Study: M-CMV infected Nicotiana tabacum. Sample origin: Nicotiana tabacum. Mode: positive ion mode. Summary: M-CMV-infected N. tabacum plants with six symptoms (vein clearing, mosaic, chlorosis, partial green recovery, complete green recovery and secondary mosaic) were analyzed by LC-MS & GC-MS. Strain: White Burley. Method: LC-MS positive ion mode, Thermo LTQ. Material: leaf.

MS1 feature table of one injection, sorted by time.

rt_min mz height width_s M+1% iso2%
5.16 686.2 1.8e4 3 - -
5.16 170.2 1.2e4 5 - -
5.16 711.3 1.2e4 11 - -
5.16 615.5 1.2e4 3 - -
5.16 589.6 1.1e4 3 - -
5.16 612.2 6.2e4 2 51 -
5.16 713.0 4.8e4 2 - -
5.16 258.2 1.9e4 4 - -
5.16 122.2 1.6e4 5 - -
5.16 679.4 1.2e4 6 - -
5.17 275.3 5.3e4 2 - -
5.17 443.3 2.6e4 3 - -
5.17 276.2 2.3e4 3 - -
5.17 707.4 1.4e4 5 - -
5.17 784.9 1.3e4 2 - -
5.17 780.9 1.1e4 5 - -
5.18 879.4 4.8e4 3 - -
5.18 367.4 3.5e4 3 - -
5.18 228.1 2.4e4 4 - -
5.18 696.2 2.2e4 4 - -
5.18 313.4 1.4e4 6 - -
5.18 147.1 1.1e4 15 - -
5.18 904.2 5.6e4 12 - -
5.18 683.5 3.7e4 1 - -
5.18 717.5 2.7e4 2 57 -
5.18 721.7 2.3e4 7 - -
5.18 959.6 1.6e4 4 - -
5.18 635.6 1.4e4 9 - -
5.18 505.8 1.2e4 4 - -
5.19 243.4 5.5e4 3 - -
5.19 393.4 3.7e4 4 38 -
5.19 902.1 3.1e4 7 - -
5.19 404.0 3.0e4 3 - -
5.19 409.4 2.6e4 3 - -
5.19 464.3 2.1e4 3 - -
5.19 721.4 2.1e4 5 - -
5.19 912.9 1.5e4 5 - -
5.19 855.4 1.3e4 7 - -
5.20 295.3 3.9e4 17 - -
5.20 767.1 3.0e4 5 68 -
5.20 229.2 2.2e4 4 - -
5.20 233.2 1.9e4 5 - -
5.20 430.3 1.2e4 5 - -
5.21 484.3 5.6e4 2 27 -
5.21 402.2 5.3e4 2 40 -
5.21 315.3 3.6e4 2 - -
5.21 265.2 3.4e4 2 - -
5.21 489.5 3.4e4 2 - -
5.21 695.1 2.6e4 2 - -
5.21 400.6 2.2e4 2 - -
5.21 785.4 1.7e4 2 - -
5.21 878.6 1.6e4 7 - -
5.21 767.4 1.5e4 5 - -
5.21 924.3 1.2e4 2 - -
5.21 402.0 6.2e4 5 34 -
5.21 127.0 5.3e4 4 - -
5.21 771.7 2.3e4 9 - -
5.21 336.3 2.0e4 2 - -
5.21 716.7 1.9e4 3 - -
5.21 260.2 1.9e4 6 - -
5.21 681.6 1.8e4 3 - -
5.21 975.7 1.5e4 6 - -
5.21 259.3 1.5e4 5 - -
5.21 427.4 1.4e4 4 - -
5.21 752.6 1.3e4 2 - -
5.21 475.3 1.3e4 13 - -
5.21 261.3 1.3e4 16 - -
5.21 764.0 1.2e4 3 - -
5.21 415.5 1.1e4 3 - -
5.22 317.3 5.3e4 2 - -
5.22 401.4 4.9e4 6 - -
5.22 980.3 4.8e4 2 - -
5.22 368.5 4.0e4 3 - -
5.22 300.4 3.6e4 2 - -
5.22 726.0 3.6e4 3 - -
5.22 901.6 2.7e4 1 - -
5.22 141.1 2.6e4 3 - -
5.22 320.4 2.5e4 5 - -
5.22 236.2 2.4e4 2 - -
5.22 623.4 1.7e4 5 - -
5.22 724.9 1.6e4 4 - -
5.22 835.8 1.4e4 9 - -
5.22 478.4 1.3e4 4 - -
5.22 591.7 1.3e4 2 - -
5.22 737.2 1.2e4 3 - -
5.23 766.2 3.5e4 12 - -
5.23 794.8 3.3e4 2 - -
5.23 902.9 2.1e4 4 - -
5.23 718.9 1.4e4 2 - -
5.23 605.5 1.3e4 7 - -
5.23 974.7 1.3e4 2 - -
5.23 457.0 5.7e4 2 - -
5.23 903.6 4.1e4 5 - -
5.23 379.4 3.9e4 4 - -
5.23 853.4 3.3e4 6 - -
5.23 262.2 2.2e4 3 - -
5.23 860.7 1.7e4 8 - -
5.23 381.5 1.6e4 5 - -
5.23 998.6 1.6e4 4 - -
5.23 757.5 1.6e4 2 - -
5.24 376.4 5.5e4 5 - -
5.24 342.1 4.6e4 2 - -
5.24 992.0 3.7e4 2 - -
5.24 379.2 3.1e4 5 - -
5.24 307.3 2.9e4 3 - -
5.24 863.0 1.9e4 3 - -
5.24 852.4 1.8e4 3 - -
5.25 683.2 6.2e4 2 68 -
5.25 331.3 3.8e4 2 - -
5.25 696.0 3.1e4 2 - -
5.25 623.8 2.4e4 2 - -
5.25 768.5 2.0e4 10 - -
5.25 362.5 1.9e4 3 - -
5.25 396.4 1.5e4 7 - -
5.25 214.3 1.2e4 5 - -
5.25 337.6 5.8e4 7 - -
5.26 729.5 5.6e4 2 - -
5.26 294.1 5.4e4 2 - -
5.26 483.3 2.3e4 3 - -
5.26 962.8 2.1e4 4 - -
5.26 608.6 1.7e4 6 - -
5.26 906.5 1.4e4 5 - -
5.26 501.9 1.2e4 3 - -
5.27 306.2 2.7e4 2 - -
5.27 739.2 2.1e4 4 69 -
5.27 767.7 1.5e4 3 - -
5.27 308.4 1.5e4 5 - -
5.27 663.4 1.3e4 7 - -
5.27 774.8 1.2e4 4 - -
5.27 949.5 1.2e4 7 - -
5.27 354.3 3.1e4 4 - -
5.27 383.4 3.1e4 3 - -
5.27 882.1 2.3e4 9 - -
5.27 607.6 2.2e4 7 - -
5.27 724.3 2.0e4 6 41 -
5.27 759.5 1.3e4 4 - -
5.27 527.6 1.2e4 5 - -
5.27 665.1 1.1e4 6 - -
5.28 718.0 4.2e4 4 - -
5.28 673.6 3.6e4 2 - -
5.28 674.7 2.9e4 4 - -
5.28 724.7 1.7e4 4 48 -
5.28 193.1 1.6e4 6 - -
5.28 864.0 1.5e4 4 - -
5.28 429.3 1.5e4 3 - -
5.28 925.6 1.4e4 9 - -
5.28 863.5 1.3e4 16 - -
5.28 499.6 1.3e4 2 - -
5.29 676.4 5.6e4 3 24 26
5.29 773.7 2.4e4 4 - -
5.29 357.3 2.1e4 4 - -
5.29 745.5 1.1e4 4 - -
5.29 697.9 6.6e4 3 - -
5.29 904.2 5.6e4 10 - -
5.29 854.2 3.1e4 13 61 -
5.29 642.7 3.1e4 3 51 -
5.29 681.0 2.2e4 2 - -
5.29 789.8 2.0e4 2 - -
5.29 726.2 1.9e4 3 - -
5.29 836.8 1.8e4 2 - -
5.29 629.7 1.8e4 2 - -
5.29 641.5 1.7e4 4 - -
5.29 769.4 1.7e4 6 - -
5.29 729.9 1.7e4 4 - -
5.29 714.5 1.7e4 9 - -
5.29 412.4 1.5e4 8 - -
5.29 749.6 1.3e4 2 - -
5.29 684.7 1.3e4 2 - -
5.29 263.3 1.3e4 12 - -
5.30 857.6 1.8e4 4 - -
5.30 950.4 1.7e4 5 - -
5.30 917.2 1.7e4 5 66 -
5.30 977.7 1.3e4 9 63 -
5.30 634.5 1.2e4 4 - -
5.30 736.6 1.2e4 6 - -
5.31 327.3 3.5e4 1 - -
5.31 765.7 3.2e4 4 - -
5.31 276.1 2.0e4 2 - -
5.31 878.1 1.9e4 3 - -
5.31 639.6 1.3e4 12 - -
5.31 737.8 1.3e4 6 - -
5.31 929.6 1.3e4 11 - -
5.31 549.5 1.2e4 2 - -
5.31 499.9 1.2e4 6 - -
5.31 255.3 4.6e4 2 - -
5.31 638.2 4.1e4 2 - -
5.31 766.0 3.7e4 5 - -
5.31 372.2 2.9e4 3 - -
5.31 743.4 2.9e4 3 50 -
5.31 312.3 2.1e4 3 - -
5.31 267.3 2.0e4 4 - -
5.31 277.4 2.0e4 3 - -
5.31 615.6 2.0e4 6 - -
5.31 614.9 2.0e4 4 - -
5.31 617.5 1.9e4 2 - -
5.31 373.4 1.9e4 2 - -
5.31 753.6 1.4e4 3 - -
5.31 623.5 1.3e4 4 - -
5.32 905.3 3.7e4 18 - -
5.32 310.2 2.8e4 3 - -
5.32 622.8 2.0e4 7 - -
5.32 685.7 1.9e4 4 - -
5.32 378.4 1.5e4 3 - -
5.32 833.0 1.5e4 3 - -
5.32 716.3 1.4e4 3 - -
5.32 883.7 1.4e4 5 - -
5.32 964.5 1.3e4 7 - -
5.32 611.4 1.3e4 3 - -
5.32 298.3 1.1e4 7 - -
5.33 505.3 4.2e4 2 - -
5.33 571.1 4.1e4 3 - -
5.33 292.4 2.0e4 4 - -
5.33 900.9 1.3e4 5 - -
5.33 829.6 1.1e4 9 - -
5.34 687.6 1.2e4 7 - -
5.34 329.4 6.5e4 4 - -
5.34 293.3 5.4e4 3 - -
5.34 440.6 3.1e4 4 - -
5.34 601.7 1.7e4 1 - -
5.34 997.5 1.3e4 2 - -
5.34 923.4 1.3e4 5 - -
5.35 902.1 3.8e4 2 - -
5.35 859.7 2.2e4 6 - -
5.35 967.9 2.0e4 7 65 -
5.35 778.0 1.7e4 3 - -
5.35 395.4 1.7e4 8 - -
5.35 813.8 1.6e4 11 - -
5.35 916.6 1.6e4 5 - -
5.35 554.9 1.4e4 2 - -
5.35 812.4 1.3e4 3 - -
5.35 380.3 1.3e4 11 - -
5.35 461.6 1.2e4 4 - -
5.36 375.4 2.5e4 5 - -
5.36 906.2 2.0e4 1 - -
5.36 975.5 1.8e4 10 65 -
5.36 924.9 1.7e4 4 - -
5.36 740.0 1.5e4 5 51 -
5.36 775.9 1.4e4 5 - -
5.36 949.2 1.2e4 5 - -
5.37 708.3 1.8e4 2 40 -
5.37 713.8 1.8e4 4 - -
5.37 926.8 1.5e4 4 65 -
5.37 745.8 1.4e4 4 - -
5.37 167.1 1.3e4 17 - -
5.37 960.5 2.8e4 5 - -
5.37 637.7 2.0e4 3 - -
5.37 793.6 1.9e4 5 - -
5.37 768.3 1.9e4 6 - -
5.37 212.2 1.4e4 5 - -
5.37 980.2 1.3e4 4 52 -
5.37 796.2 1.1e4 4 - -
5.38 550.9 3.9e4 3 - -
5.38 409.5 3.6e4 3 38 28
5.38 551.9 2.5e4 3 - -
5.38 633.4 2.0e4 4 - -
5.38 308.3 2.0e4 5 - -
5.38 390.5 1.9e4 3 - -
5.38 351.5 1.8e4 2 - -
5.38 877.8 1.7e4 2 - -
5.38 999.5 1.6e4 6 - -
5.38 623.7 1.5e4 6 - -
5.38 861.6 1.3e4 4 - -
5.38 666.6 1.3e4 3 - -
5.38 823.8 1.3e4 6 - -
5.38 371.3 1.2e4 5 - -
5.39 965.9 6.9e4 7 58 -
5.39 404.3 6.0e4 3 35 -
5.39 311.3 3.0e4 2 - -
5.39 369.3 2.9e4 6 - -
5.39 901.7 2.2e4 3 - -
5.39 264.2 2.1e4 2 - -
5.39 695.6 1.9e4 4 38 -
5.39 423.4 1.8e4 7 - -
5.39 924.0 1.6e4 18 - -
5.39 969.8 1.6e4 9 68 -
5.39 179.2 1.6e4 5 - -
5.39 387.3 1.5e4 3 - -
5.39 693.3 1.3e4 3 - -
5.39 991.8 1.2e4 4 - -
5.39 894.6 1.2e4 4 - -
5.39 694.2 6.0e4 3 - -
5.39 931.9 5.1e4 3 - -
5.39 766.2 3.8e4 9 - -
5.39 767.3 3.4e4 5 - -
5.39 122.6 2.9e4 6 - -
5.39 854.4 2.6e4 4 - -
5.39 491.6 1.9e4 2 - -
5.39 230.1 1.7e4 4 - -
5.39 961.3 1.7e4 7 - -
5.39 388.3 1.4e4 9 - -
5.39 925.8 1.4e4 7 - -
5.40 274.3 2.5e4 5 - -
5.40 962.3 1.7e4 3 - -
5.40 715.4 1.6e4 3 - -
5.41 578.4 3.8e4 1 - -
5.41 864.0 2.5e4 3 - -
5.41 206.2 2.4e4 3 - -
5.41 645.5 2.2e4 2 - -
5.41 231.2 2.0e4 4 - -
5.41 419.3 1.7e4 3 - -
5.41 215.3 1.7e4 3 - -
5.41 607.3 1.6e4 2 - -
5.41 850.8 1.6e4 5 - -
5.41 587.5 1.6e4 4 - -
5.41 930.9 1.6e4 7 - -
5.41 878.5 1.5e4 4 - -
5.41 837.7 1.5e4 3 - -
5.41 334.3 1.4e4 5 - -
5.42 397.1 6.3e4 2 31 -
5.42 300.3 5.7e4 3 - -
5.42 633.7 5.5e4 3 - -
5.42 322.4 4.4e4 2 - -
5.42 632.5 3.8e4 4 - -
5.42 852.4 2.8e4 4 - -
5.42 903.1 2.8e4 5 - -
5.42 577.7 2.6e4 3 - -
5.42 885.0 2.5e4 3 - -
5.42 465.1 1.9e4 1 - -
5.42 339.3 1.4e4 4 - -
5.42 407.2 1.2e4 2 - -
5.42 628.6 5.2e4 4 - -
5.42 629.3 3.5e4 2 47 -
5.42 601.7 2.3e4 2 - -
5.42 600.9 1.8e4 5 - -
5.42 738.1 1.3e4 5 - -
5.42 409.0 1.1e4 5 - -
5.43 793.8 2.4e4 9 - -
5.43 586.8 1.8e4 2 - -
5.43 485.4 1.7e4 3 - -
5.43 610.0 1.6e4 3 - -
5.43 631.8 1.5e4 5 - -
5.43 621.6 1.2e4 7 - -
5.43 946.8 1.2e4 3 - -
5.44 996.7 1.2e4 3 - -
5.44 953.8 1.1e4 13 - -
5.45 537.4 3.1e4 2 - -
5.45 532.3 2.3e4 2 - -
5.45 538.4 2.0e4 2 - -
5.45 758.1 1.6e4 4 - -
5.45 979.6 1.2e4 9 - -
5.45 313.4 1.2e4 7 - -
5.46 931.6 4.5e4 4 - -
5.46 348.3 2.3e4 3 - -
5.46 917.6 1.8e4 7 - -
5.46 975.4 1.5e4 2 - -
5.47 539.6 1.2e4 5 - -
5.48 299.3 4.7e4 2 - -
5.48 315.4 2.9e4 5 - -
5.48 630.2 2.8e4 3 - -
5.48 915.6 1.6e4 9 - -
5.48 601.4 1.6e4 7 - -
5.48 419.5 1.4e4 5 - -
5.49 577.3 6.7e4 2 - -
5.49 576.6 2.6e4 4 - -
5.49 615.6 1.7e4 3 - -
5.49 406.3 1.7e4 3 - -
5.49 922.9 1.6e4 5 - -
5.49 762.0 1.1e4 3 - -
5.49 879.1 2.2e4 3 - -
5.49 874.6 1.6e4 3 - -
5.49 314.3 1.5e4 3 - -
5.50 321.4 3.9e4 5 - -
5.50 930.9 1.7e4 4 - -
5.50 927.9 1.6e4 3 - -
5.51 612.4 2.6e4 4 46 -
5.51 294.5 2.6e4 3 - -
5.51 891.4 2.0e4 5 - -
5.51 815.9 1.8e4 5 56 -
5.51 390.6 1.4e4 5 - -
5.51 502.1 1.4e4 3 - -
5.51 824.7 1.4e4 5 - -
5.52 553.8 6.3e4 2 - -
5.52 907.1 4.6e4 3 - -
5.52 963.8 4.0e4 6 58 -
5.52 931.8 3.8e4 1 - -
5.52 637.7 2.6e4 3 - -
5.52 900.7 2.4e4 4 - -
5.52 385.4 2.4e4 3 - -
5.52 122.6 2.4e4 4 - -
5.52 902.7 2.0e4 3 - -
5.52 877.9 1.9e4 3 - -
5.52 958.2 1.7e4 3 - -
5.52 975.5 1.5e4 3 98 -
5.52 610.4 1.5e4 6 - -
5.52 913.7 1.4e4 4 - -
5.52 810.8 1.3e4 3 - -
5.52 724.6 1.1e4 3 - -
5.52 745.4 1.1e4 5 - -
5.52 722.8 3.3e4 3 45 -
5.52 362.2 2.9e4 2 - -
5.52 378.5 2.5e4 3 - -
5.52 916.2 2.1e4 9 - -
5.52 552.8 1.9e4 2 - -
5.52 439.6 1.6e4 3 - -
5.52 838.7 1.6e4 6 - -
5.52 980.2 1.3e4 3 - -
5.52 847.8 1.3e4 7 - -
5.52 351.4 1.3e4 5 - -
5.52 479.4 1.2e4 4 - -
5.52 873.8 1.1e4 3 - -
